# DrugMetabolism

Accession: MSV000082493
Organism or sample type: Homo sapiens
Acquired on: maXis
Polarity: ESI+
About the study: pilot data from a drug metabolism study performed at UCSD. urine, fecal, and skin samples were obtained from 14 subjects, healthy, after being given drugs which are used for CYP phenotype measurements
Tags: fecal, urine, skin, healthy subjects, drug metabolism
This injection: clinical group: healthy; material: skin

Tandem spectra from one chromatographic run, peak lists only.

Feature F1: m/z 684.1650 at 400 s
117.087 999
681.555 412
366.140 327
680.551 276
108.081 263
157.119 255
337.107 239
234.176 207
365.140 207
175.130 194

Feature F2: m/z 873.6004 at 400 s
873.600 999
871.623 86
871.119 78
871.681 57
309.278 42
360.758 39
870.159 37
175.133 34
331.225 34
389.270 33

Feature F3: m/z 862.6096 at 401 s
858.582 999
215.145 930
273.186 878
175.133 713
244.167 710
117.088 654
859.081 592
859.587 592
302.208 577
389.256 508

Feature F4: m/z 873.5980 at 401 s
873.599 999
871.629 97
871.124 94
175.132 56
159.134 39
621.417 37
870.651 36
244.155 28
217.104 25
447.285 24

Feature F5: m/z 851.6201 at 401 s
175.131 999
108.082 736
291.218 706
137.103 632
233.175 588
115.070 542
117.085 542
262.198 517
204.150 463
166.129 443

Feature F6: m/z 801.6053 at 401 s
801.605 999
117.086 130
175.132 128
115.071 94
798.638 78
224.175 61
233.175 51
291.215 48
496.333 46
108.084 44

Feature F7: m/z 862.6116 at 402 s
302.207 999
859.081 970
244.165 943
447.293 754
233.170 719
331.225 687
858.571 674
215.143 655
117.087 602
186.123 591

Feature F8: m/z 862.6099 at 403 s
273.189 999
186.123 981
233.172 947
215.144 919
244.167 909
859.087 724
117.090 672
331.223 548
737.505 548
621.417 538

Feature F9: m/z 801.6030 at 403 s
801.607 999
117.088 126
797.648 96
115.070 67
175.127 57
797.595 50
195.148 49
87.040 44
231.164 42
446.283 40

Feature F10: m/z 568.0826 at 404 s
411.363 999
175.130 577
108.082 462
485.378 283
412.364 204
117.087 182
309.231 146
157.121 139
166.125 132
233.180 121

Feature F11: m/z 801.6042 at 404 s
801.602 999
117.087 196
233.173 107
175.132 90
798.610 64
108.084 61
204.154 57
101.091 53
797.619 52
115.068 50

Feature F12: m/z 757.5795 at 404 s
757.580 999
755.590 50
754.493 35
175.131 28
276.161 27
233.174 26
157.118 25
753.618 24
133.084 20
754.626 20

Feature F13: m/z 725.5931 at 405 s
725.589 999
663.451 442
723.573 399
722.481 255
664.453 243
722.137 194
101.094 156
552.329 131
722.809 117
723.139 107

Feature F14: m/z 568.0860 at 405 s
485.383 999
175.132 652
411.364 557
117.088 487
108.080 443
233.175 368
166.127 277
486.385 272
87.038 254
99.078 243

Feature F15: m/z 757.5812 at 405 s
757.579 999
159.135 46
754.598 36
753.584 35
706.485 29
755.569 29
755.609 25
117.087 25
333.260 21
719.476 21

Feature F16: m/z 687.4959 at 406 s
117.089 999
175.131 899
685.498 649
108.081 632
233.174 577
685.434 432
166.124 382
99.077 270
115.071 262
272.199 247

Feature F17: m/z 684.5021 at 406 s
175.131 999
117.087 898
233.175 865
101.090 600
204.150 319
108.080 265
366.145 254
681.558 248
682.559 240
291.213 235

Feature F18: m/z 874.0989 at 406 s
874.104 999
871.625 139
871.121 84
872.120 34
737.509 26
244.165 25
117.084 23
351.248 22
871.704 20
872.167 17

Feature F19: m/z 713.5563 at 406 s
713.557 999
117.088 154
711.561 146
175.135 79
176.138 74
209.030 70
166.126 65
231.024 64
81.025 58
563.378 58

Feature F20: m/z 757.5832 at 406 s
757.579 999
755.612 62
753.627 46
754.604 41
227.196 36
117.087 35
228.207 26
262.706 25
177.113 25
259.164 25

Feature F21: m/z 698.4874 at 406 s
698.486 999
467.302 254
117.088 202
283.268 180
447.299 170
193.164 168
177.116 134
248.158 126
438.796 118
389.250 116

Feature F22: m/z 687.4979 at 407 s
685.496 999
117.087 983
175.132 953
166.125 648
685.431 574
108.080 527
137.102 484
233.175 478
115.112 394
215.147 382

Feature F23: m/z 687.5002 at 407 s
117.087 999
175.131 495
233.173 487
108.082 399
137.105 397
685.499 316
115.109 312
115.072 301
685.433 297
685.562 247

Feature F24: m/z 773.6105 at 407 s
773.608 999
770.630 231
769.609 181
771.624 140
771.532 117
309.284 89
772.040 77
217.182 59
177.108 50
265.193 42

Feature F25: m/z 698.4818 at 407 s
698.487 999
247.828 286
186.125 190
117.088 160
157.120 152
467.807 150
409.268 134
447.294 134
696.011 126
248.170 116

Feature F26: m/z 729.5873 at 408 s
729.586 999
726.592 503
725.591 367
727.593 300
117.089 160
685.440 121
101.090 87
159.134 75
236.174 69
221.143 57

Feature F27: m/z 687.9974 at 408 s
108.081 999
685.562 996
175.131 741
117.086 638
166.126 389
101.092 386
685.439 325
233.176 311
115.073 271
227.202 269

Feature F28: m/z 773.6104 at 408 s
773.616 999
770.614 436
769.632 321
771.683 285
771.619 193
771.547 173
309.277 128
770.681 111
117.087 101
118.093 88

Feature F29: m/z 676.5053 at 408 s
365.137 999
337.104 542
366.138 148
173.155 92
338.111 69
117.086 68
673.518 65
199.169 56
175.128 48
674.536 48

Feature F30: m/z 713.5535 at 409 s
713.553 999
711.571 85
621.420 42
710.487 37
157.118 34
233.164 34
215.142 31
710.792 31
711.804 28
117.087 26

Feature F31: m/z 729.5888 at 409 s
729.583 999
726.590 544
727.598 228
117.089 225
725.589 213
159.137 197
175.133 195
195.138 112
233.182 101
99.076 71

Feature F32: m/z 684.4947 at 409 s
175.129 999
108.083 825
115.073 682
117.087 664
681.563 426
137.103 417
682.567 387
99.076 283
157.120 283
233.167 253

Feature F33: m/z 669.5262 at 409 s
669.530 999
667.551 191
311.301 117
159.138 75
325.202 75
357.173 75
396.758 71
665.807 63
153.050 61
233.181 61

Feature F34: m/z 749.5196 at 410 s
749.518 999
227.202 225
747.541 142
89.054 140
747.045 121
117.089 119
207.151 119
175.139 111
133.082 108
159.136 104

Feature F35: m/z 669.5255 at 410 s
669.527 999
667.446 44
217.117 40
667.393 40
365.147 33
666.445 30
667.591 30
218.165 28
313.841 28
633.562 28

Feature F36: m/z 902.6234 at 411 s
902.620 999
899.956 200
900.300 123
899.659 100
900.636 93
118.090 87
389.253 80
899.709 74
189.145 61
879.518 56

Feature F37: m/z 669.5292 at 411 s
669.528 999
667.549 82
667.770 48
667.513 41
204.148 33
217.176 27
228.204 27
139.103 26
321.255 25
648.544 22

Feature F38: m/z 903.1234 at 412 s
903.122 999
901.622 301
244.166 90
160.137 76
273.186 74
899.960 74
900.647 70
899.709 69
900.128 68
186.122 58

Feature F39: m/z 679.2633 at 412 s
365.136 999
337.104 531
366.140 213
117.088 130
338.106 86
677.532 64
367.141 51
339.110 45
233.174 44
283.264 33

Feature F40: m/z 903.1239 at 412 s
903.124 999
901.621 270
900.154 121
900.659 107
900.610 74
244.170 63
900.296 57
899.959 50
901.150 50
175.094 48

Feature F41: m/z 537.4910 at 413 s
489.805 999
471.801 323
381.799 240
282.288 183
426.797 154
453.784 129
137.095 90
281.296 90
285.811 90
336.803 90

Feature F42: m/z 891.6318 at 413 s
888.108 999
273.187 819
679.461 712
505.332 704
175.131 675
233.176 666
244.167 666
157.118 663
186.123 658
215.145 611

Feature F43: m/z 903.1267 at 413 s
903.120 999
901.619 143
900.154 96
900.641 83
900.279 55
215.144 54
175.130 43
159.136 40
899.957 39
900.339 38

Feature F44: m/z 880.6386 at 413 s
233.175 999
117.088 871
175.131 825
166.128 432
262.192 410
137.103 402
204.154 398
157.121 361
108.081 324
101.091 272

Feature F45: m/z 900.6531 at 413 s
679.470 999
563.393 926
737.498 896
185.114 749
898.667 705
117.078 646
680.457 646
233.173 632
217.178 617
291.209 617

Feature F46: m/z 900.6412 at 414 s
186.121 999
900.652 931
233.177 619
621.420 489
563.384 469
244.167 442
291.214 387
99.076 367
897.230 340
795.571 306

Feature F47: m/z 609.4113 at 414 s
609.408 999
529.399 249
117.088 173
282.051 125
607.388 115
133.082 101
211.218 98
606.509 98
606.479 96
213.783 93

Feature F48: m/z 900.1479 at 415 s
900.150 999
175.132 820
117.086 552
159.134 410
186.123 394
115.072 389
505.337 389
737.498 379
563.381 342
157.123 300

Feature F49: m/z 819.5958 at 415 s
819.598 999
816.622 142
815.628 119
117.088 101
817.649 78
175.131 60
262.194 45
817.591 44
88.044 36
242.996 33

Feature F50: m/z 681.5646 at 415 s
365.137 999
337.104 464
681.562 378
366.141 219
175.131 90
338.110 69
117.090 66
679.548 62
159.137 51
233.175 50

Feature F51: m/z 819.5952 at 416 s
819.592 999
815.621 148
816.629 84
816.588 63
817.635 55
175.132 54
233.175 47
207.148 45
83.080 39
81.025 36

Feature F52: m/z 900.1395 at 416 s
900.142 999
186.123 859
505.331 759
737.497 586
896.617 512
447.289 503
853.587 462
175.132 454
621.415 446
117.087 438

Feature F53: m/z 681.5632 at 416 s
365.137 999
337.105 502
681.563 464
366.138 162
117.089 108
338.109 97
175.132 93
233.174 65
159.136 48
569.310 45

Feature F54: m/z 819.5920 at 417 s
819.596 999
816.627 210
815.626 135
817.637 80
101.091 54
816.066 54
217.177 39
681.461 39
117.085 37
265.193 37

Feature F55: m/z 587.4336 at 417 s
175.130 999
233.173 428
558.009 380
117.087 332
87.041 318
115.073 274
425.321 198
79.059 195
108.080 192
173.122 178

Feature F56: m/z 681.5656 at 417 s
365.136 999
681.560 406
337.104 336
366.138 159
338.107 83
625.381 69
569.317 58
175.135 53
626.388 44
108.080 41

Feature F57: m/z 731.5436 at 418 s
731.544 999
728.515 164
728.006 129
309.276 89
729.010 87
159.136 62
217.182 51
727.515 47
729.585 45
384.375 43

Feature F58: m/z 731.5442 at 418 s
731.543 999
728.010 152
728.511 102
309.275 78
727.544 61
729.575 40
728.582 38
131.065 37
421.256 32
207.146 31

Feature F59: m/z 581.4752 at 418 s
581.476 999
579.659 211
579.489 189
578.665 156
337.115 110
282.247 81
299.256 75
79.046 73
429.733 67
305.941 61

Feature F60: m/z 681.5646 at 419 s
365.135 999
681.565 442
337.105 388
338.109 187
366.141 186
117.088 92
159.138 43
513.259 40
625.390 38
679.544 29
